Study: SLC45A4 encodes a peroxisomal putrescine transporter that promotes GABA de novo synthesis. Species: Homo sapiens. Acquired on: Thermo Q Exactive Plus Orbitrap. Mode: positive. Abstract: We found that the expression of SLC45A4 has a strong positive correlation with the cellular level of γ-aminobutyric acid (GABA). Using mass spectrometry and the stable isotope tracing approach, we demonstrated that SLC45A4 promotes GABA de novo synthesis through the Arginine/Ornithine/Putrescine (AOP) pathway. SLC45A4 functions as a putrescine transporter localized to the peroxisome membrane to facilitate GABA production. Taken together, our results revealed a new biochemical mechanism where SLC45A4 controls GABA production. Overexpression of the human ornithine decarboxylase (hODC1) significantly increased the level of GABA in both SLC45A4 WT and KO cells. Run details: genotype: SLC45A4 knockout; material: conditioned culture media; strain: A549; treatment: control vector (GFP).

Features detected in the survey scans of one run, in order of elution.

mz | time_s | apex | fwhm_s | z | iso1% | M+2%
245.136 | 120 | 5.1e4 | 6 | - | - | -
301.285 | 120 | 4.9e4 | 2 | - | - | -
319.137 | 120 | 4.7e4 | 4 | - | - | -
482.405 | 120 | 4.6e4 | 24 | - | - | -
182.139 | 120 | 4.6e4 | 104 | - | - | -
236.165 | 120 | 4.4e4 | 3 | - | - | -
251.176 | 120 | 4.0e4 | 2 | - | - | -
209.103 | 120 | 1.9e5 | 5 | - | - | -
230.079 | 120 | 1.9e5 | 8 | - | - | -
297.217 | 120 | 1.5e5 | 5 | - | - | -
428.249 | 120 | 1.3e5 | 5 | - | - | -
696.438 | 120 | 1.3e5 | 4 | - | - | -
636.417 | 120 | 1.1e5 | 4 | - | - | -
395.239 | 120 | 1.0e5 | 4 | - | - | -
736.432 | 120 | 9.9e4 | 4 | - | - | -
675.440 | 120 | 9.9e4 | 5 | 2 | 79 | -
305.157 | 120 | 9.8e4 | 5 | - | - | -
349.122 | 120 | 9.4e4 | 4 | - | - | -
680.443 | 120 | 9.1e4 | 4 | - | - | -
321.131 | 120 | 8.8e4 | 4 | - | - | -
174.149 | 120 | 8.7e4 | 5 | - | - | -
384.223 | 120 | 8.6e4 | 5 | - | - | -
112.112 | 120 | 7.8e4 | 7 | - | - | -
465.285 | 120 | 7.7e4 | 5 | - | - | -
347.083 | 120 | 7.5e4 | 4 | - | - | -
240.180 | 120 | 7.4e4 | 6 | - | - | -
653.424 | 120 | 6.8e4 | 5 | 2 | 82 | -
253.128 | 120 | 6.8e4 | 7 | - | - | -
182.190 | 120 | 5.6e4 | 4 | - | - | -
282.206 | 120 | 5.4e4 | 4 | - | - | -
439.265 | 120 | 5.4e4 | 3 | - | - | -
211.181 | 120 | 5.2e4 | 3 | - | - | -
503.330 | 120 | 5.1e4 | 4 | - | - | -
156.113 | 120 | 4.8e4 | 2 | - | - | -
210.113 | 120 | 4.3e4 | 3 | - | - | -
231.084 | 120 | 1.4e5 | 10 | - | - | -
415.278 | 120 | 9.0e4 | 4 | - | - | -
155.154 | 120 | 5.4e4 | 11 | - | - | -
133.086 | 121 | 1.8e5 | 20 | - | - | -
235.118 | 121 | 7.0e4 | 7 | - | - | -
163.100 | 121 | 6.7e4 | 9 | - | - | -
399.748 | 121 | 6.0e4 | 5 | - | - | -
443.774 | 121 | 5.8e4 | 2 | - | - | -
340.197 | 121 | 5.6e4 | 8 | - | - | -
724.469 | 121 | 5.4e4 | 4 | - | - | -
332.183 | 121 | 5.3e4 | 3 | - | - | -
253.175 | 121 | 4.5e4 | 3 | - | - | -
311.132 | 121 | 1.3e5 | 5 | - | - | -
184.003 | 121 | 1.3e5 | 6 | - | - | -
225.030 | 121 | 9.9e4 | 5 | - | - | -
275.110 | 121 | 8.5e4 | 22 | - | - | -
226.165 | 121 | 6.2e4 | 14 | - | - | -
353.091 | 121 | 5.5e4 | 4 | - | - | -
188.128 | 121 | 4.4e4 | 3 | - | - | -
267.144 | 121 | 3.9e4 | 16 | - | - | -
172.058 | 121 | 1.1e5 | 8 | - | - | -
609.387 | 121 | 8.2e4 | 4 | - | - | -
192.944 | 121 | 4.5e4 | 2 | - | - | -
266.173 | 122 | 6.9e4 | 6 | - | - | -
302.244 | 122 | 4.8e4 | 3 | - | - | -
226.180 | 122 | 2.0e5 | 9 | - | - | -
226.144 | 122 | 3.9e4 | 11 | - | - | -
244.191 | 123 | 2.0e5 | 7 | - | - | -
248.170 | 123 | 5.6e4 | 85 | - | - | -
184.046 | 124 | 5.4e4 | 67 | - | - | -
183.062 | 124 | 5.2e4 | 70 | - | - | -
101.108 | 125 | 7.2e4 | 4 | - | - | -
177.038 | 125 | 5.2e4 | 16 | - | - | -
416.249 | 125 | 4.5e4 | 92 | - | - | -
399.178 | 125 | 4.3e4 | 62 | - | - | -
167.049 | 125 | 1.2e5 | 67 | - | - | -
222.005 | 125 | 1.9e5 | 63 | - | - | -
203.223 | 125 | 6.0e4 | 46 | - | - | -
298.186 | 126 | 7.8e4 | 19 | - | - | -
577.913 | 126 | 6.5e4 | 7 | - | - | -
495.868 | 126 | 6.2e4 | 11 | - | - | -
593.938 | 126 | 6.0e4 | 4 | - | - | -
555.890 | 126 | 1.2e5 | 3 | - | - | -
166.055 | 126 | 4.3e4 | 46 | - | - | -
595.913 | 127 | 6.4e4 | 12 | - | - | -
512.895 | 127 | 6.1e4 | 7 | - | - | -
668.822 | 127 | 4.8e4 | 3 | - | - | -
589.961 | 127 | 4.5e4 | 9 | - | - | -
124.024 | 127 | 4.2e4 | 62 | - | - | -
574.936 | 127 | 3.9e4 | 3 | - | - | -
115.062 | 127 | 3.8e4 | 17 | - | - | -
166.052 | 127 | 9.6e4 | 70 | - | - | -
262.982 | 127 | 4.2e4 | 57 | - | - | -
210.019 | 127 | 3.9e4 | 26 | - | - | -
199.039 | 128 | 1.0e5 | 71 | - | - | -
219.110 | 129 | 6.2e4 | 63 | - | - | -
140.045 | 129 | 3.8e4 | 28 | - | - | -
253.044 | 130 | 7.9e4 | 67 | - | - | -
176.139 | 131 | 1.6e5 | 67 | - | - | -
206.078 | 131 | 8.7e4 | 72 | - | - | -
184.057 | 131 | 5.0e4 | 60 | - | - | -
225.072 | 132 | 6.5e4 | 66 | - | - | -
115.123 | 132 | 1.1e5 | 10 | - | - | -
200.034 | 132 | 1.0e5 | 64 | - | - | -
258.030 | 132 | 5.4e4 | 62 | - | - | -
